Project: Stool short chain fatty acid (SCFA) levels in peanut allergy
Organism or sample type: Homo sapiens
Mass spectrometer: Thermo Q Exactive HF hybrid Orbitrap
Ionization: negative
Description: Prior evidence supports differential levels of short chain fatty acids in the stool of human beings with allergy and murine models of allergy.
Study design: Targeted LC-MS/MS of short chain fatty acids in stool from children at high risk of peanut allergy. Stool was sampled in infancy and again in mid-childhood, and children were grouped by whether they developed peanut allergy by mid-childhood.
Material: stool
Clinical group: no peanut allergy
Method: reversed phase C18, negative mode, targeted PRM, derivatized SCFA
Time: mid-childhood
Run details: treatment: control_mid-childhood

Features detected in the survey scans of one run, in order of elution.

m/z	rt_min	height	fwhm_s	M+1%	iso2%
154.0502	4.02	2.1e4	4	-	-
156.9868	4.02	2.1e4	3	-	-
171.1021	4.02	1.2e4	1	-	-
246.1579	4.02	8.9e3	2	-	-
243.1480	4.02	1.8e4	4	-	-
206.0568	4.02	1.4e4	5	-	-
248.0777	4.02	1.4e4	3	-	-
161.0447	4.02	1.3e4	5	-	-
359.1539	4.03	2.4e4	3	-	-
196.0693	4.03	1.9e4	6	-	-
189.0876	4.03	1.7e4	8	-	-
177.0398	4.03	1.3e4	3	-	-
243.0816	4.03	1.3e4	3	-	-
203.1034	4.03	1.1e4	3	-	-
173.0562	4.03	1.1e4	2	-	-
314.8744	4.04	1.8e4	5	-	-
426.8289	4.04	1.8e4	2	-	-
326.8303	4.04	1.8e4	3	-	-
373.8485	4.04	1.7e4	3	-	-
236.8873	4.04	1.6e4	6	-	-
279.8614	4.04	1.3e4	3	-	-
151.0504	4.04	1.3e4	4	-	-
262.8588	4.05	2.4e4	3	-	-
325.8443	4.05	2.4e4	5	-	-
201.9057	4.05	2.3e4	6	-	-
357.8390	4.05	2.3e4	3	-	-
176.8835	4.05	2.2e4	5	-	-
474.8346	4.05	2.2e4	4	-	-
335.8623	4.05	2.1e4	3	-	-
388.8008	4.05	2.1e4	5	-	-
348.8126	4.05	2.1e4	4	-	-
312.8599	4.05	1.9e4	3	-	-
407.7817	4.05	1.9e4	2	-	-
225.1663	4.05	1.6e4	5	-	-
453.8215	4.05	1.6e4	4	-	-
320.8912	4.05	1.5e4	5	-	-
218.9632	4.05	1.2e4	12	-	-
283.0860	4.05	1.1e4	4	-	-
334.8426	4.06	1.8e4	3	-	-
219.8624	4.06	1.8e4	14	-	-
286.8414	4.06	1.6e4	3	-	-
498.7845	4.06	1.6e4	4	-	-
219.9498	4.06	1.3e4	3	-	-
230.9089	4.06	1.2e4	2	-	-
156.8940	4.07	2.4e4	15	-	-
188.8871	4.07	2.2e4	19	-	-
161.9128	4.07	2.1e4	5	-	-
319.8098	4.07	1.9e4	4	-	-
247.8798	4.07	1.9e4	9	-	-
186.8921	4.07	1.8e4	8	-	-
276.9221	4.07	1.5e4	4	-	-
363.8697	4.07	1.4e4	30	-	-
263.8896	4.07	1.3e4	16	-	-
209.0664	4.07	1.3e4	6	-	-
242.9137	4.07	1.2e4	3	-	-
190.9491	4.07	1.2e4	8	-	-
171.9463	4.07	1.1e4	3	-	-
162.9328	4.07	1.0e4	4	-	-
258.8569	4.07	2.3e4	4	-	-
165.8937	4.07	2.3e4	4	-	-
210.9161	4.07	2.2e4	5	-	-
446.7665	4.07	2.2e4	4	-	-
410.8429	4.07	2.1e4	4	-	-
198.8944	4.07	2.1e4	11	-	-
208.8246	4.07	2.1e4	3	-	-
266.8730	4.07	2.0e4	8	-	-
337.8628	4.07	2.0e4	5	-	-
418.8462	4.07	1.9e4	19	-	-
325.8682	4.07	1.9e4	6	-	-
258.9089	4.07	1.9e4	7	-	-
223.9020	4.07	1.8e4	7	-	-
397.8262	4.07	1.8e4	6	-	-
158.8923	4.07	1.8e4	14	-	-
200.8897	4.07	1.7e4	7	-	-
277.9067	4.07	1.7e4	9	-	-
213.8873	4.07	1.7e4	7	-	-
276.9865	4.07	1.7e4	11	-	-
459.7831	4.07	1.6e4	2	-	-
200.8804	4.07	1.6e4	8	-	-
198.1131	4.07	1.5e4	10	-	-
328.8308	4.07	1.5e4	4	-	-
182.9209	4.07	1.4e4	4	-	-
174.8632	4.07	1.4e4	3	-	-
161.9249	4.07	1.4e4	15	-	-
223.8479	4.07	1.4e4	6	-	-
451.8450	4.07	1.3e4	2	-	-
374.8470	4.07	1.2e4	4	-	-
327.8438	4.07	1.1e4	3	-	-
253.8194	4.07	1.1e4	3	-	-
287.8503	4.07	1.1e4	4	-	-
439.8146	4.07	9.8e3	5	-	-
226.8994	4.07	9.7e3	11	-	-
237.8879	4.08	2.2e4	9	-	-
274.8591	4.08	1.9e4	8	-	-
313.8498	4.08	1.8e4	5	-	-
312.8650	4.08	1.6e4	3	-	-
296.8640	4.08	1.6e4	7	-	-
367.8153	4.08	1.6e4	7	-	-
267.8482	4.08	1.4e4	13	-	-
177.9403	4.08	1.3e4	11	-	-
457.7881	4.08	1.3e4	6	-	-
354.8356	4.08	1.2e4	16	-	-
306.9095	4.08	1.1e4	7	-	-
369.8115	4.08	1.0e4	3	-	-
408.8479	4.09	2.0e4	5	-	-
211.9142	4.09	1.9e4	8	-	-
455.8218	4.09	1.8e4	6	-	-
322.8636	4.09	1.5e4	8	-	-
465.8243	4.09	1.2e4	5	-	-
441.7867	4.09	1.2e4	8	-	-
316.8700	4.09	1.0e4	7	-	-
150.9336	4.09	2.4e4	8	-	-
184.8967	4.09	2.4e4	10	-	-
324.8825	4.09	2.3e4	10	-	-
287.9060	4.09	2.3e4	46	-	-
369.9059	4.09	1.5e4	38	-	-
268.8686	4.09	1.4e4	9	-	-
291.9890	4.09	1.2e4	22	-	-
247.8849	4.09	1.1e4	3	-	-
437.8304	4.09	1.0e4	3	-	-
240.9028	4.09	1.0e4	19	-	-
390.8750	4.10	1.9e4	12	-	-
198.9213	4.10	1.8e4	9	-	-
301.8240	4.10	1.8e4	7	-	-
383.8574	4.10	1.7e4	7	-	-
359.8395	4.10	1.7e4	7	-	-
255.8222	4.10	1.7e4	29	-	-
492.8060	4.10	1.4e4	25	-	-
382.8385	4.10	1.2e4	10	-	-
186.9335	4.10	1.2e4	9	-	-
335.8747	4.10	1.1e4	7	-	-
369.8441	4.10	1.1e4	21	-	-
236.9549	4.10	1.1e4	4	-	-
392.8701	4.10	1.0e4	12	-	-
255.9184	4.10	9.3e3	3	-	-
291.8653	4.10	2.2e4	30	-	-
292.9091	4.10	2.2e4	32	-	-
325.8624	4.10	1.9e4	19	-	-
339.9120	4.10	1.8e4	11	-	-
295.8819	4.10	1.8e4	14	-	-
354.8583	4.10	1.3e4	10	-	-
231.8537	4.10	1.3e4	18	-	-
150.9820	4.10	1.3e4	12	-	-
398.8420	4.10	1.3e4	6	-	-
342.8435	4.10	1.0e4	22	-	-
321.9427	4.11	1.8e4	29	-	-
244.9004	4.11	1.7e4	5	-	-
237.8974	4.11	1.7e4	3	-	-
484.8345	4.11	1.1e4	4	-	-
195.9066	4.11	1.1e4	19	-	-
240.8707	4.11	9.1e3	19	-	-
410.8128	4.11	1.9e4	23	-	-
325.9068	4.11	1.3e4	9	-	-
175.9412	4.11	1.0e4	3	-	-
231.8712	4.11	7.8e3	5	-	-
159.8593	4.12	1.1e4	6	-	-
369.8613	4.12	1.1e4	24	-	-
426.8073	4.12	1.0e4	13	-	-
225.9154	4.12	1.9e4	18	-	-
265.8512	4.12	1.9e4	27	-	-
344.8221	4.12	1.5e4	11	-	-
389.8299	4.12	1.4e4	7	-	-
358.8105	4.12	1.3e4	14	-	-
181.9313	4.12	1.3e4	14	-	-
372.9044	4.12	1.3e4	19	-	-
447.8273	4.12	1.2e4	15	-	-
314.8303	4.12	1.1e4	4	-	-
340.0788	4.12	9.3e3	3	-	-
263.9154	4.12	8.9e3	3	-	-
353.8567	4.13	2.2e4	4	-	-
157.8622	4.13	1.8e4	8	-	-
183.9126	4.13	1.4e4	20	-	-
384.8575	4.13	9.6e3	2	-	-
384.8368	4.13	8.9e3	2	-	-
252.8834	4.13	2.1e4	12	-	-
359.8714	4.13	1.9e4	24	-	-
153.9324	4.13	1.9e4	32	-	-
421.8440	4.13	1.3e4	16	-	-
417.9254	4.13	1.1e4	22	-	-
387.8756	4.13	1.1e4	33	-	-
336.8910	4.13	9.7e3	2	-	-
388.8916	4.13	9.7e3	3	-	-
287.8503	4.13	9.6e3	4	-	-
222.9109	4.13	9.6e3	3	-	-
186.1130	4.13	8.5e3	4	-	-
161.0448	4.13	9.4e3	13	-	-
305.9180	4.14	1.5e4	21	-	-
177.0398	4.14	1.1e4	14	-	-
332.9324	4.14	9.5e3	5	-	-
216.9187	4.14	9.0e3	2	-	-
299.9910	4.14	1.9e4	6	-	-
221.9466	4.14	7.8e3	1	-	-
219.9310	4.15	1.8e4	39	-	-
257.8193	4.15	1.7e4	29	-	-
333.8387	4.15	1.7e4	20	-	-
291.8748	4.15	1.5e4	22	-	-
321.9118	4.15	1.1e4	21	-	-
319.8879	4.15	1.1e4	29	-	-
173.1176	4.15	1.0e4	2	-	-
465.8243	4.15	9.9e3	1	-	-
341.9658	4.15	8.2e3	4	-	-
203.1033	4.15	8.1e3	3	-	-
273.9236	4.15	2.0e4	15	-	-
283.9295	4.15	1.3e4	30	-	-
411.8551	4.15	1.1e4	37	-	-
262.9206	4.15	8.2e3	3	-	-
214.8790	4.15	7.8e3	3	-	-
360.8814	4.15	6.9e3	1	-	-
353.8566	4.16	2.0e4	3	-	-
482.8120	4.16	8.9e3	6	-	-
157.0862	4.16	8.4e3	5	-	-
398.8870	4.16	1.6e4	15	-	-
429.8599	4.16	1.1e4	37	-	-
196.9757	4.16	9.6e3	3	-	-
177.8442	4.16	8.6e3	3	-	-
303.9502	4.16	8.3e3	2	-	-
172.9365	4.16	6.8e3	3	-	-
351.9010	4.17	1.4e4	27	-	-
184.0236	4.17	9.5e3	5	-	-
294.9859	4.17	9.3e3	2	-	-
159.0848	4.17	8.3e3	14	-	-
411.8939	4.17	1.4e4	25	-	-
211.9078	4.17	9.3e3	3	-	-
231.8632	4.17	9.0e3	17	-	-
247.8504	4.17	8.3e3	4	-	-
297.9009	4.18	1.9e4	28	-	-
199.8045	4.18	1.9e4	29	-	-
287.9130	4.18	1.0e4	22	-	-
154.0501	4.18	7.0e3	2	-	-
226.9004	4.18	1.2e4	7	-	-
192.9760	4.18	6.8e3	1	-	-
223.9016	4.18	1.6e4	3	-	-
337.8893	4.19	1.8e4	28	-	-
237.8973	4.19	1.3e4	2	-	-
359.8529	4.19	1.3e4	20	-	-
377.8673	4.19	1.3e4	30	-	-
236.9121	4.19	1.2e4	18	-	-
326.0633	4.19	1.2e4	4	-	-
388.8916	4.19	1.0e4	36	-	-
186.9335	4.19	1.0e4	2	-	-
437.8312	4.19	8.3e3	4	-	-
304.9175	4.19	2.2e4	34	-	-
277.8214	4.19	2.0e4	19	-	-
319.9838	4.19	2.0e4	35	-	-
353.8565	4.19	1.7e4	3	-	-
405.8766	4.19	1.0e4	10	-	-
191.1073	4.19	9.4e3	9	-	-
179.8413	4.19	9.0e3	4	-	-
163.0393	4.19	8.5e3	39	-	-
336.8910	4.19	8.5e3	2	-	-
370.8865	4.19	7.7e3	1	-	-
266.8824	4.19	6.8e3	3	-	-
247.8848	4.20	1.0e4	12	-	-
314.8303	4.20	8.2e3	3	-	-
303.9322	4.20	7.4e3	4	-	-
170.8701	4.20	6.8e3	2	-	-
228.9601	4.20	6.8e3	5	-	-
209.9292	4.20	6.5e3	3	-	-
218.9821	4.21	1.8e4	65	-	-
171.1020	4.21	1.1e4	20	-	-
261.0841	4.21	8.3e3	2	-	-
173.1177	4.21	7.9e3	7	-	-
152.0457	4.21	7.5e3	4	-	-
225.0473	4.21	5.9e3	2	-	-
315.8640	4.21	1.8e4	18	-	-
301.9345	4.21	1.8e4	20	-	-
237.8974	4.21	1.2e4	6	-	-
335.8357	4.21	1.2e4	20	-	-
377.8578	4.21	1.1e4	37	-	-
393.8497	4.21	1.0e4	3	-	-
343.8938	4.21	8.7e3	8	-	-
287.8503	4.21	8.4e3	15	-	-
341.9659	4.21	8.3e3	3	-	-
261.9783	4.21	7.8e3	3	-	-
180.9299	4.21	6.2e3	2	-	-
211.9078	4.22	8.0e3	4	-	-
175.9412	4.22	7.5e3	3	-	-
484.8346	4.22	6.7e3	3	-	-
192.0662	4.22	6.5e3	3	-	-
223.9020	4.22	1.5e4	3	-	-
332.9324	4.22	9.1e3	4	-	-
298.9402	4.22	9.1e3	25	-	-
199.0971	4.22	8.4e3	2	-	-
255.9184	4.22	8.2e3	2	-	-
202.9180	4.22	6.8e3	4	-	-
402.8550	4.23	9.2e3	7	-	-
283.9543	4.23	7.7e3	2	-	-
353.8569	4.24	1.4e4	3	-	-
383.8516	4.24	5.9e3	2	-	-
235.9891	4.24	1.8e4	3	-	-
203.8441	4.24	9.9e3	22	-	-
237.9075	4.24	9.0e3	22	-	-
196.9757	4.24	8.5e3	9	-	-
153.0297	4.24	6.2e3	3	-	-
222.9061	4.24	6.2e3	6	-	-
464.8789	4.24	8.2e3	15	-	-
166.9426	4.24	7.2e3	7	-	-
181.9371	4.25	1.5e4	69	-	-
245.8529	4.25	1.3e4	26	-	-
268.8685	4.25	8.2e3	5	-	-
172.9818	4.25	8.1e3	6	-	-
353.8561	4.25	1.4e4	6	-	-
199.9392	4.25	9.7e3	53	-	-
427.8587	4.25	9.2e3	22	-	-
170.8326	4.25	8.8e3	4	-	-
336.8911	4.25	7.8e3	3	-	-
384.8369	4.25	6.8e3	3	-	-
261.9143	4.25	6.7e3	1	-	-
277.9369	4.25	6.5e3	2	-	-
403.8785	4.26	1.9e4	57	-	-
231.8713	4.26	9.3e3	4	-	-
267.0465	4.26	8.2e3	40	-	-
247.8798	4.26	7.6e3	6	-	-
399.9201	4.26	2.0e4	69	-	-
156.9150	4.26	1.1e4	41	-	-
186.1130	4.26	7.9e3	30	-	-
393.8499	4.26	7.4e3	13	-	-
222.9835	4.26	6.6e3	4	-	-
156.9244	4.27	1.1e4	60	-	-
201.9057	4.27	9.2e3	8	-	-
267.9532	4.27	7.0e3	2	-	-
215.9263	4.27	5.7e3	3	-	-
250.0445	4.27	8.2e3	3	-	-
160.8412	4.27	7.2e3	2	-	-
211.0973	4.27	6.8e3	3	-	-
441.7869	4.27	6.5e3	3	-	-
194.9461	4.27	6.1e3	4	-	-
277.9230	4.27	5.1e3	2	-	-
159.8593	4.28	8.0e3	5	-	-
191.9295	4.28	7.3e3	18	-	-
329.9374	4.28	6.6e3	6	-	-
169.9068	4.28	5.5e3	3	-	-
321.9038	4.28	1.4e4	43	-	-
332.9323	4.28	8.8e3	28	-	-
341.9059	4.28	8.0e3	17	-	-
223.9179	4.28	7.7e3	5	-	-
299.8414	4.28	6.8e3	4	-	-
211.9078	4.29	1.0e4	7	-	-
283.9543	4.29	7.8e3	9	-	-
202.9180	4.29	6.4e3	2	-	-
335.8745	4.29	6.3e3	2	-	-
333.8987	4.29	1.8e4	81	-	-
254.0783	4.29	1.3e4	5	-	-
180.9296	4.29	7.8e3	35	-	-
246.9364	4.29	7.5e3	2	-	-
226.0696	4.29	7.4e3	9	-	-
163.8966	4.29	7.1e3	2	-	-
308.0503	4.29	7.0e3	7	-	-
285.9270	4.29	6.4e3	11	-	-
259.9097	4.29	6.4e3	2	-	-
353.8573	4.30	1.2e4	8	-	-
181.8969	4.30	6.2e3	2	-	-
320.8865	4.30	9.4e3	17	-	-
231.8712	4.30	8.8e3	5	-	-
169.0499	4.30	5.8e3	4	-	-
302.8991	4.31	1.8e4	65	-	-
343.8938	4.31	8.6e3	16	-	-
190.9491	4.31	7.4e3	4	-	-
210.9621	4.31	5.3e3	2	-	-
437.8489	4.31	8.3e3	38	-	-
325.8676	4.31	6.7e3	4	-	-
228.9826	4.31	6.1e3	3	-	-
443.8658	4.31	1.8e4	98	-	-
228.9601	4.31	6.2e3	2	-	-
157.0862	4.32	9.4e3	24	-	-
255.8818	4.32	9.2e3	13	-	-
181.0157	4.32	5.8e3	4	-	-
235.9904	4.32	2.2e4	16	-	-
207.9839	4.32	1.3e4	12	-	-
162.9816	4.32	8.8e3	42	-	-
254.9265	4.32	7.9e3	2	-	-
374.9070	4.32	6.7e3	1	-	-
323.8693	4.33	8.1e3	3	-	-
365.8895	4.33	7.9e3	13	-	-
199.0971	4.33	6.4e3	5	-	-
259.9098	4.33	6.3e3	2	-	-
265.0308	4.34	1.6e4	62	-	-
191.9304	4.34	8.6e3	28	-	-
237.1073	4.34	7.3e3	1	-	-
426.8073	4.34	7.1e3	9	-	-
383.8518	4.34	6.3e3	7	-	-
194.9365	4.34	7.8e3	32	-	-
179.8917	4.34	5.9e3	2	-	-
294.9150	4.35	8.2e3	39	-	-
226.1042	4.35	6.5e3	4	-	-
222.9835	4.35	5.7e3	1	-	-
191.1073	4.35	6.8e3	9	-	-
244.9004	4.35	6.5e3	3	-	-
272.0367	4.35	6.4e3	3	-	-
389.8917	4.35	5.8e3	5	-	-
181.9466	4.35	1.3e4	59	-	-
341.9658	4.35	9.3e3	9	-	-
210.9833	4.35	8.5e3	47	-	-
242.8873	4.35	7.5e3	13	-	-
447.8273	4.35	6.5e3	4	-	-
303.9502	4.35	6.0e3	2	-	-
186.9335	4.35	5.8e3	2	-	-
200.8804	4.36	8.4e3	1	-	-
247.8505	4.36	1.1e4	22	-	-
246.9364	4.36	6.6e3	2	-	-
